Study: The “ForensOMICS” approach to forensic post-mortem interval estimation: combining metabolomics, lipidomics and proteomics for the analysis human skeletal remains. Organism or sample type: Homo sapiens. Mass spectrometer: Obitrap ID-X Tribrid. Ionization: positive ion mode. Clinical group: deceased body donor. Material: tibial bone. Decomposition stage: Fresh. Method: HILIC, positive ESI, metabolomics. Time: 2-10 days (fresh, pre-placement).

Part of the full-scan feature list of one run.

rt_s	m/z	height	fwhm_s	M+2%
97	631.4938	1.9e5	5	-
97	907.2566	1.7e5	3	37
97	981.2762	1.5e5	3	43
97	750.5191	1.4e5	4	-
97	980.2748	1.3e5	5	-
97	709.3775	1.2e5	5	58
97	643.1483	1.0e5	4	-
97	607.3890	9.6e4	5	-
97	762.2164	8.6e4	3	-
97	699.5925	7.7e4	2	-
97	694.4922	7.5e4	4	-
97	955.7062	7.4e4	3	-
97	152.3275	6.5e4	3	-
97	152.4390	5.2e4	3	-
97	170.1181	4.6e4	3	-
98	662.4950	5.6e4	3	-
98	666.4618	3.4e5	6	-
98	644.4897	1.9e5	4	-
98	550.4660	1.9e5	4	-
98	594.4921	1.6e5	5	-
98	506.4401	1.5e5	3	-
98	536.4506	1.2e5	3	-
98	872.7003	9.9e4	4	-
98	761.2168	9.4e4	5	-
98	926.6852	7.6e4	3	-
98	632.4981	7.3e4	3	-
98	706.8564	7.1e4	5	-
98	868.6430	6.9e4	5	-
98	701.4073	6.8e4	4	-
98	764.5704	5.9e4	4	-
98	683.5827	5.9e4	4	-
100	549.0605	8.8e4	7	-
100	502.4087	7.8e4	4	-
100	916.7262	7.0e4	4	-
100	726.5699	3.4e5	4	-
100	770.5957	3.4e5	4	-
100	522.4710	3.3e5	4	-
100	814.6215	3.2e5	3	-
100	682.5441	3.2e5	4	-
100	389.3619	2.8e5	4	-
100	814.6594	2.5e5	3	-
100	830.6537	2.4e5	4	-
100	770.6333	2.4e5	4	-
100	376.3497	2.2e5	6	-
100	726.6069	2.2e5	4	-
100	478.4452	2.1e5	4	-
100	638.5184	2.1e5	5	-
100	888.6947	2.0e5	5	-
100	654.5136	1.9e5	8	-
100	610.4871	1.9e5	4	-
100	580.5127	1.9e5	4	-
100	682.5801	1.8e5	4	-
100	329.1583	1.8e5	3	-
100	522.4347	1.7e5	5	-
100	473.3165	1.7e5	4	-
100	624.5030	1.7e5	4	-
100	475.2957	1.7e5	6	-
100	858.6852	1.6e5	4	-
100	371.3150	1.5e5	5	-
100	448.2895	1.5e5	2	-
100	566.4605	1.5e5	8	-
100	406.2789	1.4e5	3	-
100	580.4765	1.2e5	3	-
100	932.7210	1.2e5	3	-
100	591.4014	1.2e5	3	-
100	902.7120	1.1e5	4	-
100	477.4131	1.1e5	4	-
100	478.4094	1.0e5	5	-
100	518.3701	1.0e5	5	-
100	668.5297	1.0e5	5	-
100	436.3622	9.5e4	2	-
100	464.3930	9.5e4	3	-
100	672.5007	9.5e4	4	-
100	422.3468	9.2e4	4	-
100	312.3248	8.9e4	4	-
100	638.5535	8.9e4	3	-
100	828.6746	7.9e4	4	-
100	508.4198	7.7e4	5	-
100	633.8051	6.9e4	5	-
100	687.5074	6.2e4	5	-
100	371.1009	6.2e4	4	-
100	474.3140	5.4e4	4	-
100	391.2836	5.2e4	5	-
100	701.8521	4.8e4	3	-
101	403.3773	3.4e5	6	-
101	361.2211	3.3e5	5	-
101	858.6475	2.6e5	6	-
101	520.3535	2.5e5	2	-
101	499.3955	2.4e5	3	-
101	786.5901	2.3e5	6	-
101	742.5647	2.2e5	7	-
101	492.3225	1.9e5	7	-
101	698.5392	1.8e5	7	-
101	369.1245	1.5e5	5	-
101	406.3882	1.4e5	4	-
101	536.4866	1.2e5	9	-
101	874.6808	1.2e5	6	-
101	872.7660	7.9e4	5	-
101	259.1528	6.4e4	5	-
102	362.3338	1.2e5	5	-
102	406.3601	8.1e4	3	-
102	163.0747	7.7e4	5	-
102	448.4068	6.2e4	3	-
102	399.2496	2.0e5	4	-
102	693.4523	1.7e5	5	-
102	523.3586	1.4e5	4	-
102	279.1580	1.0e5	6	-
102	284.2936	8.8e4	3	-
102	449.3824	5.4e4	3	-
103	518.4032	2.3e5	3	-
103	209.1528	2.0e5	8	-
103	149.0227	2.0e5	7	-
103	504.3816	1.8e5	5	-
103	270.2782	1.6e5	5	-
103	404.3808	1.0e5	5	-
103	431.3834	8.5e4	3	-
104	405.3566	3.2e5	6	-
104	155.0462	2.8e5	6	-
104	447.4032	2.7e5	6	-
104	226.1793	2.6e5	4	-
104	902.6737	2.6e5	6	-
104	874.6413	2.1e5	5	-
104	444.3787	2.1e5	5	-
104	526.8948	1.7e5	7	-
104	463.3983	1.4e5	6	-
104	133.1007	1.4e5	5	-
104	716.5255	1.3e5	8	-
104	397.3283	1.2e5	3	-
104	244.1898	1.2e5	5	-
104	325.2242	9.7e4	3	-
104	173.1319	9.0e4	3	-
104	515.3898	8.9e4	3	-
104	189.1114	8.6e4	3	-
104	250.9992	6.7e4	6	-
104	758.5959	3.3e5	5	-
104	918.6678	3.1e5	3	-
104	946.6998	2.9e5	6	-
104	962.6946	2.9e5	7	-
104	532.3522	2.9e5	5	-
104	990.7260	2.8e5	5	-
104	441.3543	2.6e5	3	-
104	830.6163	2.5e5	6	-
104	323.2106	2.1e5	3	-
104	512.8792	2.1e5	5	-
104	354.2842	2.1e5	7	-
104	327.0069	2.0e5	13	-
104	412.3891	2.0e5	5	-
104	802.6218	2.0e5	6	-
104	399.3074	2.0e5	4	-
104	727.5340	1.9e5	5	-
104	329.0041	1.8e5	11	-
104	351.1793	1.7e5	3	-
104	599.4903	1.6e5	3	-
104	674.4838	1.5e5	3	-
104	714.5120	1.5e5	5	-
104	544.4208	1.5e5	5	-
104	587.4435	1.5e5	9	-
104	365.3449	1.4e5	4	-
104	846.6487	1.4e5	6	-
104	602.4688	1.4e5	8	-
104	900.7975	1.4e5	8	-
104	633.4612	1.2e5	5	-
104	385.2934	1.2e5	5	-
104	471.3643	1.2e5	3	-
104	685.4755	1.2e5	4	-
104	874.7817	1.2e5	9	-
104	743.5685	1.1e5	5	-
104	875.7856	1.1e5	6	-
104	631.4728	9.9e4	3	-
104	289.2726	9.5e4	5	-
104	467.2780	9.4e4	4	-
104	686.4798	9.2e4	3	-
106	733.5426	2.7e5	3	-
106	466.3724	9.7e4	8	-
106	502.3728	3.4e5	3	-
106	370.2947	3.4e5	5	-
106	458.3467	3.3e5	4	-
106	378.3573	3.3e5	7	-
106	321.2413	3.2e5	4	-
106	203.0907	3.1e5	4	-
106	356.2787	3.1e5	4	-
106	512.3775	3.0e5	6	-
106	598.4868	2.9e5	5	-
106	444.3315	2.6e5	5	-
106	443.3338	2.6e5	4	-
106	366.2844	2.2e5	4	-
106	383.2681	2.2e5	2	-
106	487.3596	2.2e5	3	-
106	408.3312	2.2e5	7	-
106	400.3053	2.0e5	4	-
106	322.1848	1.9e5	3	-
106	864.5234	1.9e5	4	-
106	324.2732	1.9e5	5	-
106	507.2700	1.9e5	5	-
106	283.1894	1.8e5	4	-
106	908.5487	1.7e5	4	-
106	355.2818	1.6e5	2	-
106	519.4052	1.6e5	5	-
106	555.4642	1.5e5	6	-
106	349.2941	1.4e5	3	-
